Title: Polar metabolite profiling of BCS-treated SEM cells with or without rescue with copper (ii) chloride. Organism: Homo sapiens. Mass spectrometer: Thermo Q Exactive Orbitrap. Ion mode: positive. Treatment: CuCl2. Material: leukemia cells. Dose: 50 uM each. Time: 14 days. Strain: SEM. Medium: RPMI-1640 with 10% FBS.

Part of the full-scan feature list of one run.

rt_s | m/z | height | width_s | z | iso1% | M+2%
1153 | 354.779 | 5.5e5 | 28 | - | - | -
1153 | 360.813 | 1.4e5 | 23 | - | - | -
1153 | 482.751 | 1.1e5 | 32 | - | - | -
1153 | 644.705 | 1.0e5 | 29 | - | - | -
1153 | 167.107 | 8.1e4 | 71 | - | - | -
1153 | 866.595 | 7.0e4 | 11 | - | - | -
1153 | 401.987 | 6.3e4 | 66 | - | - | -
1154 | 216.868 | 7.6e5 | 23 | - | - | -
1154 | 129.139 | 5.7e5 | 112 | - | - | -
1154 | 260.857 | 2.1e5 | 21 | - | - | -
1154 | 436.724 | 1.9e5 | 26 | - | - | -
1154 | 218.866 | 1.7e5 | 23 | - | - | -
1154 | 660.679 | 1.5e5 | 21 | - | - | -
1154 | 460.769 | 1.4e5 | 26 | - | - | -
1154 | 176.882 | 7.0e4 | 20 | - | - | -
1154 | 500.724 | 6.8e4 | 24 | - | - | -
1154 | 384.792 | 6.2e4 | 21 | - | - | -
1156 | 232.842 | 4.2e5 | 18 | - | - | -
1156 | 276.831 | 3.8e5 | 18 | - | - | -
1156 | 376.786 | 2.5e5 | 20 | - | - | -
1156 | 234.840 | 1.3e5 | 17 | - | - | -
1156 | 278.829 | 1.2e5 | 17 | - | - | -
1156 | 338.830 | 9.0e4 | 17 | - | - | -
1156 | 438.722 | 7.9e4 | 28 | - | - | -
1156 | 252.049 | 6.8e4 | 51 | - | - | -
1156 | 228.885 | 5.9e4 | 24 | - | - | -
1157 | 180.871 | 2.6e5 | 20 | - | - | -
1157 | 398.768 | 2.4e5 | 28 | - | - | -
1157 | 356.777 | 1.7e5 | 26 | - | - | -
1157 | 372.750 | 1.6e5 | 18 | - | - | -
1157 | 476.743 | 1.5e5 | 21 | - | - | -
1157 | 560.723 | 1.3e5 | 26 | - | - | -
1157 | 452.698 | 1.0e5 | 20 | - | - | -
1157 | 254.865 | 1.0e5 | 24 | - | - | -
1157 | 400.766 | 9.1e4 | 26 | - | - | -
1157 | 429.238 | 9.0e4 | 49 | - | - | -
1157 | 574.635 | 8.2e4 | 21 | - | - | -
1157 | 478.741 | 6.8e4 | 18 | - | - | -
1157 | 709.929 | 6.5e4 | 45 | - | - | -
1157 | 624.720 | 6.4e4 | 24 | - | - | -
1157 | 636.634 | 6.3e4 | 21 | - | - | -
1159 | 316.784 | 3.5e5 | 21 | - | - | -
1159 | 243.980 | 1.3e5 | 31 | - | - | -
1159 | 576.698 | 1.1e5 | 18 | - | - | -
1159 | 760.630 | 1.1e5 | 21 | 1 | 41 | 65
1159 | 378.784 | 9.2e4 | 21 | - | - | -
1159 | 514.699 | 8.3e4 | 21 | - | - | -
1159 | 578.696 | 7.1e4 | 17 | - | - | -
1159 | 454.697 | 6.9e4 | 15 | - | - | -
1159 | 882.570 | 6.2e4 | 24 | - | - | -
1160 | 370.752 | 3.5e5 | 21 | - | - | -
1160 | 138.919 | 2.1e5 | 24 | - | - | -
1160 | 414.742 | 2.0e5 | 20 | - | - | -
1160 | 622.722 | 1.4e5 | 26 | - | - | -
1160 | 498.725 | 1.3e5 | 24 | - | - | -
1160 | 536.683 | 1.1e5 | 21 | - | - | -
1160 | 638.696 | 1.0e5 | 20 | - | - | -
1160 | 416.740 | 9.0e4 | 21 | - | - | -
1160 | 676.649 | 8.8e4 | 18 | - | - | -
1160 | 798.589 | 8.2e4 | 20 | - | - | -
1160 | 698.632 | 8.0e4 | 23 | - | - | -
1160 | 492.691 | 8.0e4 | 23 | - | - | -
1162 | 172.919 | 1.8e5 | 28 | - | - | -
1162 | 598.681 | 1.1e5 | 26 | - | - | -
1162 | 176.883 | 9.5e4 | 20 | - | - | -
1162 | 680.651 | 6.9e4 | 20 | - | - | -
1162 | 800.588 | 6.6e4 | 21 | - | - | -
1162 | 343.143 | 6.4e4 | 24 | - | - | -
1162 | 562.721 | 6.2e4 | 24 | - | - | -
1163 | 147.168 | 2.2e5 | 117 | - | - | -
1163 | 168.123 | 8.3e4 | 72 | - | - | -
1163 | 662.678 | 7.9e4 | 20 | - | - | -
1163 | 251.054 | 7.1e4 | 41 | - | - | -
1163 | 169.086 | 7.0e4 | 71 | - | - | -
1165 | 421.172 | 7.2e4 | 52 | - | - | -
1166 | 129.102 | 8.3e4 | 72 | - | - | -
1174 | 168.138 | 1.0e5 | 75 | - | - | -
1179 | 322.831 | 2.3e5 | 19 | - | - | -
1179 | 173.117 | 7.1e4 | 69 | - | - | -
1180 | 388.803 | 1.0e5 | 14 | - | - | -
1183 | 266.866 | 3.1e5 | 19 | - | - | -
1183 | 306.857 | 1.7e5 | 17 | - | - | -
1185 | 312.899 | 1.2e5 | 23 | - | - | -
1185 | 383.216 | 6.1e4 | 63 | - | - | -
1186 | 184.920 | 1.5e5 | 23 | - | - | -
1186 | 202.918 | 7.0e4 | 23 | - | - | -
1186 | 372.828 | 6.8e4 | 17 | - | - | -
1188 | 226.180 | 2.5e5 | 85 | - | - | -
1188 | 250.891 | 1.9e5 | 22 | - | - | -
1188 | 290.884 | 1.2e5 | 20 | - | - | -
1188 | 454.813 | 6.7e4 | 22 | - | - | -
1190 | 118.086 | 6.4e5 | 81 | 1 | 6 | -
1190 | 72.081 | 3.2e5 | 42 | - | - | -
1190 | 161.165 | 1.8e5 | 82 | - | - | -
1190 | 141.051 | 1.5e5 | 40 | - | - | -
1190 | 270.148 | 1.4e5 | 33 | - | - | -
1190 | 174.205 | 1.4e5 | 87 | - | - | -
1190 | 239.148 | 7.7e4 | 68 | - | - | -
1190 | 97.991 | 6.2e4 | 58 | - | - | -
1191 | 119.040 | 2.1e5 | 37 | - | - | -
